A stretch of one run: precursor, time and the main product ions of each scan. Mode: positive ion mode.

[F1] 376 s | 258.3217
135.1227 38
145.0692 37
165.0905 35
178.0647 47
180.1020 45
181.1317 37
185.0106 40
196.9684 44
199.0828 45
206.0988 38
214.9163 35
234.1428 45
237.1261 47
239.0927 100
255.7371 41
256.2498 38
256.2972 40
258.3246 44

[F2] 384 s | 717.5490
134.0293 7
147.1115 7
173.0165 10
289.9671 7
323.2008 7
349.3918 7
361.1584 7
375.1947 7
375.2493 100
376.2525 50
377.2528 7
381.2011 12
385.1707 11
392.2409 7
413.2423 8
424.9345 7
494.9288 7
700.4046 7

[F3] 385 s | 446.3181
160.9213 54
164.1128 57
169.1115 53
174.0223 59
220.1321 58
246.2071 62
260.9093 57
319.1101 62
331.2283 99
337.2313 54
345.1381 56
357.1814 100
375.2458 90
376.2520 84
401.2268 59
427.2718 57
429.2981 66
444.3237 57

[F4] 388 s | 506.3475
109.1196 9
143.0119 9
144.0187 10
155.0648 11
216.1054 9
230.0407 10
316.2083 9
353.1992 13
386.1042 9
389.6512 9
422.3942 9
433.0704 11
454.6655 9
459.2068 20
464.0361 10
481.2374 9
504.2473 100
504.8103 9

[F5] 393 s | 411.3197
109.0213 5
133.0611 5
157.1120 5
159.0511 5
165.0805 6
167.0655 5
189.0943 5
211.0556 5
218.0877 8
219.0996 100
220.0994 21
265.1406 5
331.2188 7
337.2863 5
392.3987 6
393.2403 13
394.2376 5
409.2097 7

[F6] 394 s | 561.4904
156.1357 58
157.0871 61
227.1257 55
250.1104 66
265.1084 61
288.9308 100
289.3374 55
307.1309 61
317.2007 58
331.2250 65
359.9570 55
374.2011 70
405.8445 58
424.8856 58
463.5186 70
499.3116 60
518.1827 57
528.6636 60

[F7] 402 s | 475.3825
105.0690 31
145.1222 42
147.0778 34
162.0405 58
179.0010 35
186.0042 32
193.1223 31
200.9464 35
242.1648 36
277.2178 33
332.2255 32
341.2101 34
353.1318 65
407.2932 36
430.1774 34
457.2759 40
473.2440 54
473.3466 100

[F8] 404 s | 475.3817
117.0935 25
162.0404 100
211.1089 24
281.1266 26
283.1021 24
318.2755 24
353.1322 70
353.2028 24
355.1478 39
361.2229 23
399.4910 25
414.2182 24
425.3041 36
425.6900 24
433.8254 26
441.2224 29
473.2486 49
473.3481 80

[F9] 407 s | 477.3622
122.0570 10
155.0707 9
235.1094 8
247.0574 9
252.9224 9
273.0965 8
318.2293 9
325.2255 9
351.2445 10
351.8551 9
353.1256 19
361.2267 8
365.1459 9
375.1140 8
408.8327 9
437.1269 11
454.1701 13
475.2992 100

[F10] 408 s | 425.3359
109.1008 5
118.9980 5
135.0539 5
140.1398 5
173.0946 6
188.9381 4
190.0564 9
195.1069 4
233.1130 100
234.1150 16
235.1214 6
288.9247 7
292.8916 4
315.2347 6
407.2553 14
408.2566 9
419.2464 5
423.4295 9

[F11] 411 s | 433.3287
131.0829 27
132.0622 27
190.0920 34
192.0368 26
226.9511 43
233.1150 25
248.0657 30
264.9172 25
273.0538 23
275.1526 28
322.1357 33
349.1353 30
352.1426 23
357.8457 30
366.2023 24
392.0441 26
431.1331 23
431.2740 100

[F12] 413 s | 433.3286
120.9844 13
154.0441 14
173.1337 23
189.0838 13
226.9506 24
267.0335 13
280.1500 13
298.9657 13
325.2366 19
338.0107 14
372.0755 13
374.6866 13
391.1859 15
405.1555 13
414.1010 14
431.2766 100
431.3601 14
431.7681 14

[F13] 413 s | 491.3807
123.1170 71
153.0528 71
155.0659 100
198.0887 73
201.0113 74
231.1383 68
254.1553 80
261.1251 68
288.9259 83
317.1816 70
336.0269 68
343.1339 71
375.7158 76
411.4123 74
418.6694 82
425.1241 68
442.1841 68
471.3063 70

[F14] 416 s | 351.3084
96.0919 17
150.1393 20
177.1605 17
195.0435 20
195.1407 19
214.9166 18
227.1289 44
249.1733 17
252.2346 18
262.9514 20
263.9657 19
282.8990 31
305.2760 34
311.1301 19
311.2144 18
315.2654 49
333.2813 49
349.1826 100

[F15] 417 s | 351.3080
135.0491 12
142.1220 11
143.0845 11
178.0703 12
183.1141 10
189.1002 12
213.1031 14
235.2133 11
249.1829 11
281.1969 12
291.1819 12
309.7664 13
313.2859 11
333.2734 35
334.2854 12
341.1057 14
349.1768 100
349.2829 13

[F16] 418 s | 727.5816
45.9305 33
188.1682 45
195.0964 29
236.1207 32
267.9969 29
274.1473 42
313.2330 33
335.0208 29
401.2332 37
404.2946 34
412.2240 32
434.1117 31
501.2922 100
502.3032 42
503.2955 40
577.1357 29
614.3751 61
615.3776 28

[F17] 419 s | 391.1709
107.0490 3
218.1501 3
229.0436 3
236.1883 3
245.1504 4
248.2073 3
261.2047 5
262.1697 4
265.2612 3
270.8621 3
304.8722 3
321.6758 3
324.0251 3
372.2186 7
372.7097 5
388.7381 3
389.2284 47
389.2641 100

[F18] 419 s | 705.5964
123.1149 7
125.0858 8
135.0777 7
141.0258 9
153.0555 7
196.1330 100
197.1366 18
226.9462 14
228.1580 12
252.1608 8
371.2205 7
496.1883 8
510.3440 15
510.3553 7
523.2153 9
616.3088 8
643.7153 8
649.2763 7

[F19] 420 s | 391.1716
156.1063 8
193.0702 6
225.0825 7
245.1119 6
258.0699 7
261.2061 7
262.1766 6
277.1442 6
289.0031 8
325.1619 7
361.2958 7
372.2144 12
372.7226 9
381.2257 8
382.3690 7
389.0523 8
389.2336 100
389.2641 86

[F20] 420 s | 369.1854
80.0047 24
109.8614 31
131.0857 67
145.0977 35
149.0955 37
159.0817 25
163.9961 28
165.0702 67
166.0801 42
167.1049 100
196.0858 26
205.0827 46
243.0536 75
245.1163 28
256.1217 51
261.0695 36
279.0792 49
323.7316 25

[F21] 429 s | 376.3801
115.0763 66
135.0502 66
145.9435 65
174.1045 75
179.1481 70
194.9970 70
198.1499 79
216.8971 66
226.9436 79
242.0882 69
259.1327 76
280.0343 66
282.7082 70
323.6568 79
333.1159 80
336.9333 72
337.2036 79
374.2113 100

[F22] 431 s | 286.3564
111.1144 18
113.0569 30
127.1508 18
156.9104 14
159.0038 24
172.9717 14
220.9282 35
226.0717 18
240.2273 19
245.7647 16
250.9456 18
253.1604 18
266.9656 18
268.3015 26
269.2956 14
284.2922 41
284.3292 100
284.8331 16

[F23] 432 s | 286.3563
129.0926 41
167.0711 41
174.1227 51
178.1212 59
201.0737 46
207.0979 57
217.1109 43
227.1772 38
253.1890 40
265.1317 66
268.3077 100
269.3022 48
284.2927 57
284.3281 66

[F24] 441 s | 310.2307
68.8990 4
121.1007 4
131.9643 4
139.1089 5
159.0844 5
161.1013 4
186.9123 4
197.1119 5
218.8682 4
228.1015 100
229.0349 4
229.1041 12
230.1086 5
235.1378 4
247.1302 4
268.1997 4
296.0420 4
307.2122 4

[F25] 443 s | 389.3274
91.0528 24
164.1032 27
178.1250 34
179.1257 31
187.1491 21
193.1062 29
220.1660 34
221.1719 100
222.1795 40
236.1599 37
238.1685 21
249.2042 61
250.1758 58
264.1860 30
277.2139 21
278.2113 21
290.2061 94
374.3013 92

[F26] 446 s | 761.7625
149.1053 5
164.1058 8
178.1202 8
179.0335 4
179.1254 6
220.1650 6
221.1735 16
224.7811 4
226.9525 7
253.1576 6
276.1959 4
280.1825 5
281.2243 4
320.2547 10
392.3116 100
393.3177 25
394.3001 6
395.2901 4

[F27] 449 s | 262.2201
58.9706 41
125.0415 56
134.9577 63
147.1146 45
155.9822 53
161.0332 39
180.1778 60
194.1143 39
207.1183 59
224.7604 60
226.1080 48
239.0787 48
243.2166 38
244.1890 42
246.1334 38
247.0146 41
248.1451 61
260.2917 100

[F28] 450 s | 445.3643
99.0783 26
167.0764 31
183.1011 26
195.0997 28
197.1510 31
262.0818 32
267.1740 30
269.1195 28
271.1770 24
289.1319 29
303.2139 28
323.1942 60
324.2047 58
336.1300 24
344.1696 31
406.7122 26
409.0756 28
443.3342 100

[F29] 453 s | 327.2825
118.1576 24
129.0675 29
173.0107 27
215.1241 27
249.9564 24
252.0183 37
269.1385 26
279.0852 29
282.2759 24
286.2771 23
286.3068 100
287.3149 23
295.9077 23
302.1364 32
307.2579 24
325.1664 26
325.2124 65
325.2673 25

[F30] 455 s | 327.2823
140.8344 29
154.8579 27
154.9942 29
155.0536 29
160.8510 25
205.1605 30
228.1138 25
232.8055 25
234.9085 38
239.1242 26
267.1671 47
267.2646 30
271.1371 27
283.0456 24
285.9727 28
286.2689 31
307.2569 32
325.2138 100

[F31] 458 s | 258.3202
75.9387 58
124.1174 64
135.1079 73
147.1121 57
157.1026 68
163.0674 76
165.1272 76
175.1459 68
177.0023 64
189.0132 59
212.1055 76
212.7697 59
213.1066 61
214.1566 61
232.1506 59
234.1562 58
256.2628 100
256.3060 58

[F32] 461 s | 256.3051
93.0444 59
102.0943 65
111.9849 72
113.0594 73
134.9440 61
142.9543 63
147.1100 63
173.1346 100
174.1495 67
189.1622 64
196.9170 100
215.9197 81
217.2465 67
219.1720 59
223.0961 59
229.0445 64
238.1445 67
252.2597 63

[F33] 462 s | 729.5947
222.0716 20
276.1564 36
301.1768 19
327.1862 19
350.2052 20
362.9288 22
403.1689 25
403.2546 19
418.8668 20
445.7172 19
503.0132 20
503.3119 100
504.3107 41
505.3027 36
543.2893 19
616.3965 25
617.4179 24
664.4160 21

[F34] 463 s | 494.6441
160.1633 57
167.1513 72
168.0608 87
208.1307 57
212.9094 53
242.2836 63
288.9208 100
322.1767 52
323.1347 57
330.1518 65
339.1291 53
341.1587 57
392.1722 66
394.1531 60
409.0280 59
427.1304 56
459.7709 55
491.2952 84

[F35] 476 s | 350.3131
158.0468 93
169.9231 80
172.1170 87
175.0773 78
177.1228 81
178.1266 74
179.1772 72
209.1133 85
226.1856 83
235.0919 89
253.1068 69
263.1330 100
273.1434 74
279.2254 74
313.2704 76
316.3091 76
330.2090 80
331.1897 76

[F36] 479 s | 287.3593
163.9298 79
220.9349 88
267.0794 100
273.0150 81
282.2729 67
284.0511 83
284.3497 69

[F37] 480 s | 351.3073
151.0677 6
158.8357 5
167.1045 6
177.1255 17
178.1315 7
180.1150 6
205.1520 5
221.1126 100
222.1173 11
227.1321 5
282.8984 5
288.9196 6
300.8305 5
331.3922 6
333.2403 13
334.2362 6
349.1839 8
349.2669 5

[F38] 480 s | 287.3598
104.9081 41
116.1116 41
131.0831 35
147.1215 38
154.0146 30
156.1398 30
186.1157 41
201.0369 39
201.0680 35
236.2036 38
239.9466 27
244.2663 41
268.3008 100

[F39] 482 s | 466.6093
90.9750 47
134.0921 43
140.0676 100
240.8820 50
254.1465 46
279.2056 54
342.9027 44
351.2445 54
353.2592 73
354.2646 46
381.2066 48
388.2444 43
393.8642 43
405.2215 52
430.2159 44
443.2537 43
449.3118 47
456.7030 60

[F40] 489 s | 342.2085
93.0386 6
137.1374 7
160.9727 5
163.0777 5
240.8607 5
249.0018 4
259.9858 7
260.0743 100
261.0807 15
262.0691 7
266.1118 5
284.0451 5
287.1358 6
296.0800 6
301.1387 6
304.2652 5
309.0955 5
327.2216 10

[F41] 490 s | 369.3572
70.0769 7
80.0654 5
219.9296 7
222.1279 7
249.0772 5
295.2759 6
327.2292 100
328.2311 31
329.2303 8
330.2529 5
337.2697 6
340.2586 5
345.2399 26
346.2447 16
367.2254 6
367.2833 7
367.3818 6
367.6603 7

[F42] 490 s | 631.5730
204.1846 7
226.9552 7
240.9904 7
244.8178 7
298.8087 7
321.8694 7
325.2649 12
327.2291 100
328.2327 25
329.2328 13
343.1575 7
345.2357 11
346.2481 13
351.2514 8
367.6565 7
368.2367 7
430.9124 7
494.2189 7

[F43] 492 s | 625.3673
227.9533 51
312.1894 81
320.2321 71
343.2111 60
451.2149 100
452.2136 62
466.2377 97
493.2609 70
493.3772 55
495.2576 59
521.2596 70
523.2333 78
537.2535 67
538.2499 98
539.2583 61
565.2383 74
566.2380 67
607.2510 66

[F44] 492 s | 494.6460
200.0590 37
210.1100 45
220.9328 100
224.9330 42
253.2047 37
275.9029 49
288.9214 59
332.2041 47
423.1570 35
424.8370 35
424.8959 37
442.1851 40
451.7017 38
467.7234 37
478.3409 69
479.3856 38
484.8433 39
493.1341 42

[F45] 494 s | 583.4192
145.0986 61
155.0663 65
184.0313 91
189.0432 80
217.0465 68
242.9279 73
246.0739 61
249.1459 65
273.2718 62
286.1886 74
359.1393 62
367.1486 70
380.8220 77
461.2947 89
471.1909 100
516.1930 67
517.7994 70
580.4080 65

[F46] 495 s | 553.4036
157.0279 56
172.0505 64
180.0151 60
189.0464 56
202.0633 94
215.0706 100
233.1103 62
320.1171 78
364.2458 60
366.2463 60
432.2749 67
441.1898 67
442.1701 61
444.0972 61
492.9946 58
532.7881 59
545.5138 62
547.4398 60

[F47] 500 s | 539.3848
169.0707 51
173.0190 53
177.1187 78
192.0016 60
201.0541 69
209.1134 63
214.0663 55
233.1948 56
274.1179 73
300.3238 53
305.1054 58
387.2467 100
421.9181 69
427.1872 54
455.2410 51
463.8500 51
514.0927 58
536.9357 58

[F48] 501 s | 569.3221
211.0924 49
273.2292 56
277.1710 69
294.9355 49
303.1794 54
326.2792 55
361.1033 49
362.9248 91
401.1530 54
430.9132 100
486.2651 64
490.0465 73
506.9256 51
508.3021 58
513.2360 74
516.2159 65
523.4484 65
532.3600 55

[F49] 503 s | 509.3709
207.1009 57
216.0772 72
222.1127 56
222.9083 56
278.0794 59
306.8878 67
341.6803 61
371.1711 57
372.1801 60
392.3131 68
397.1688 100
409.1842 59
444.1381 61
447.2555 57
452.1128 68
485.6551 55
497.3377 56
507.5349 68

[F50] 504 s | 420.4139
157.1351 24
171.1371 23
192.1364 48
236.9234 21
248.1965 33
249.2008 100
250.2043 37
264.1983 21
266.2090 29
278.2094 37
290.2072 34
305.1926 28
326.1967 22
341.1878 23
357.1774 24
395.8852 21
402.3381 35
403.3344 33

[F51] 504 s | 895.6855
158.9640 58
226.9508 100
288.9223 71
327.2434 77
360.3172 66
418.8786 61
469.9221 62
553.2510 86
571.2389 99
607.2139 64
652.8677 64
697.4301 69
698.4501 66
776.7546 60
827.2626 64
830.7635 60
838.8595 61
892.5945 74

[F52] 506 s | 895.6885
226.9512 79
227.9611 48
270.9675 48
277.1877 57
312.9489 51
430.9264 57
435.1629 56
437.2203 56
501.0374 53
554.8628 49
555.8383 58
628.8879 49
696.4214 68
697.4286 55
764.8458 57
821.7767 58
823.5133 100
824.5443 73

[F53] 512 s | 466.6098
158.0668 44
253.1068 53
337.1230 43
341.0771 53
354.1519 41
356.2298 43
358.2458 39
363.2200 42
366.2034 40
397.1012 41
399.2063 100
400.2226 57
401.1616 45
423.2434 38
435.2122 39
447.2258 47
463.4584 32

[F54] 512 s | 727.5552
137.0843 3
156.1387 5
158.9638 3
226.9526 6
279.2387 3
291.2166 3
351.2191 3
352.2258 3
399.2095 100
400.2105 20
401.2094 18
402.2111 7
421.3499 3
427.8125 3
534.8096 3
666.2471 3
692.7334 3
725.3634 3

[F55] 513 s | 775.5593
226.9482 3
243.0699 1
359.1689 1
396.8153 1
399.2101 100
400.2136 21
401.1623 1
401.2088 19
401.2623 2
402.2142 6
477.2748 1
481.3528 1
484.9529 2
557.3958 1
619.8561 1
656.2929 1
691.3506 1
704.7952 1

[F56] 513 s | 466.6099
133.0637 60
135.0360 57
177.7812 54
226.9522 51
242.2704 53
249.8591 53
292.1033 62
317.2013 62
319.1679 71
326.0091 57
337.1519 53
351.2103 68
391.2702 53
399.2190 76
400.2120 100
437.1750 62
442.1872 50
464.2952 60

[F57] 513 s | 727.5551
121.0984 6
156.1460 8
202.2606 8
357.9254 9
368.0940 6
396.9065 6
399.2083 100
400.2097 10
401.2043 9
402.1333 8
402.2171 8
477.3178 7
517.3867 7
533.0663 7
671.7489 7
686.4355 6
712.4343 7
725.4111 6

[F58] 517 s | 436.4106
143.1110 15
214.1799 23
263.1201 16
269.1064 20
270.2391 100
271.2408 32
288.9220 16
291.2676 16
306.1909 16
309.1685 16
328.9590 16
367.1812 14
371.1582 25
372.0611 17
397.2084 18
399.2656 14
425.6789 16
433.2011 14

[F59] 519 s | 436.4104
100.8769 23
153.1833 18
157.8539 24
170.1531 21
205.1262 20
214.1787 26
215.1855 27
227.2279 24
270.2379 100
278.9024 21
296.1612 20
311.1340 20
351.1541 20
364.2441 20
376.1982 19
379.1801 21
399.2011 24
402.7557 21

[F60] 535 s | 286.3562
90.8631 4
125.0949 4
130.1009 3
131.0902 4
135.0016 4
147.8758 3
170.9547 3
239.2509 4
254.0957 5
261.8940 4
267.0343 4
267.1286 4
268.9075 6
270.2929 4
279.9910 3
283.9744 4
284.1186 3
284.2944 100

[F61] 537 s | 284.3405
100.0734 70
102.0922 68
125.0994 83
137.1630 68
140.0660 83
145.0988 78
158.9264 83
195.0694 72
197.1344 78
213.1911 72
221.1353 75
234.1594 87
245.0420 82
246.1772 88
247.8913 100
252.1361 83
267.0638 73
267.2101 72

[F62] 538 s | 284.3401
83.9324 54
122.0378 51
129.0928 65
139.1113 49
149.1322 54
164.9995 63
173.0427 59
218.9155 51
220.1362 51
230.8730 51
247.2431 58
251.8960 65
253.0217 51
257.2526 49
265.1905 49
266.1149 62
275.6987 52
282.2816 100

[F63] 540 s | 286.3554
80.9975 8
102.0901 9
131.0879 8
144.1318 7
147.9968 7
149.0712 8
153.1221 9
188.1277 8
191.1945 7
200.1972 8
200.9752 9
204.2043 8
220.9339 8
238.9985 8
245.0791 8
268.3301 10
269.1620 9
284.2946 100

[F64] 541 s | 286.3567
45.0368 9
83.8777 10
113.1292 10
140.9341 9
144.1057 12
184.1045 14
198.2229 10
220.9335 26
228.8094 10
240.1601 10
248.0230 10
261.9146 11
265.2457 10
268.3020 10
278.9367 11
283.8774 10
284.2925 100
284.3278 26

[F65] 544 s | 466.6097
87.0809 51
102.9648 60
109.1162 52
113.0234 51
148.9695 46
151.0926 69
180.8999 50
242.2793 100
244.2888 55
264.9250 57
307.8653 61
393.8648 57
399.8949 59
403.2248 48
403.7085 68
422.8637 55
423.2403 51
433.9520 55

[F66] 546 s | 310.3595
93.0691 18
97.8972 19
115.9638 19
125.0969 19
139.1104 28
142.0890 18
151.1518 27
170.1494 21
177.1695 20
184.1771 18
191.1834 27
196.1778 21
255.1720 18
275.2735 95
276.2747 34
290.3433 20
293.2826 100
294.2842 31

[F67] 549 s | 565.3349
147.1894 16
158.9625 32
223.8811 13
226.9512 100
294.9420 24
362.9258 51
405.2730 14
415.1987 15
420.2287 16
430.9129 28
447.2348 17
448.2538 13
459.2547 13
493.2526 23
503.2359 17
504.2498 18
521.2518 24
562.8643 17

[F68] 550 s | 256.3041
51.9907 100
126.1296 61
137.9165 61
154.0814 63
178.9880 70
187.1652 78
189.0841 59
193.8534 83
195.1051 75
196.2102 66
213.1702 78
221.7893 64
232.0896 64
232.9393 63
233.0457 61
238.2509 70
254.1557 66
254.1906 70

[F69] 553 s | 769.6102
158.9629 37
185.1887 49
226.9508 97
288.9124 35
315.1494 37
407.8128 39
424.9158 42
430.9156 65
431.0542 35
463.9487 39
492.1367 35
496.8586 39
498.9031 87
549.6060 35
563.8522 40
566.8955 100
634.8922 74
677.8553 39

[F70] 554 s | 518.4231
183.0958 44
185.8826 41
226.9522 100
263.1285 42
266.1053 50
270.3158 45
276.0810 56
292.9003 42
300.0825 51
344.8882 52
351.2631 46
371.1674 43
379.9197 64
382.1709 44
388.9270 51
412.9691 51
515.3511 55
516.3495 49

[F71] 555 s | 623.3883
407.2176 36
484.1602 30
499.2065 39
503.2463 38
504.2451 47
535.2744 56
536.2646 43
545.2485 100
546.2535 39
562.9350 30
563.2601 45
563.7947 32
566.2734 30
574.2478 33
591.2613 34
592.2684 36
605.2655 37
606.2755 37

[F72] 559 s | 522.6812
184.8892 95
252.8878 66
271.3099 75
271.8682 91
285.0276 63
329.1567 79
363.4089 71
364.9356 88
375.9048 82
391.6623 64
437.2230 63
443.1226 71
458.1574 70
479.2806 100
479.5028 80
480.2221 73
520.3784 50
520.5859 46

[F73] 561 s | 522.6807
141.1649 51
184.8874 74
226.9486 56
238.9021 75
277.1068 53
301.1750 65
311.3336 51
314.8408 56
320.8683 65
377.2173 60
409.1906 74
420.2503 51
453.1695 51
455.2902 71
479.2538 56
520.5789 100

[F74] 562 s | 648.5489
202.0934 35
226.9453 56
242.9149 37
243.1724 37
256.1453 30
263.1310 37
310.2395 34
344.2002 32
356.9356 29
360.0366 29
430.9146 37
447.9112 32
483.2229 33
500.2121 45
536.3100 32
549.3153 30
645.2640 100
646.2689 47

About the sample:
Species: Cyanobacteria
Mass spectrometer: maXis
Preparation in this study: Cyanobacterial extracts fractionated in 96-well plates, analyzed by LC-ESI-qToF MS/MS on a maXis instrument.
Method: LC-ESI-qToF MS/MS, maXis
Title: Cyanobacteria
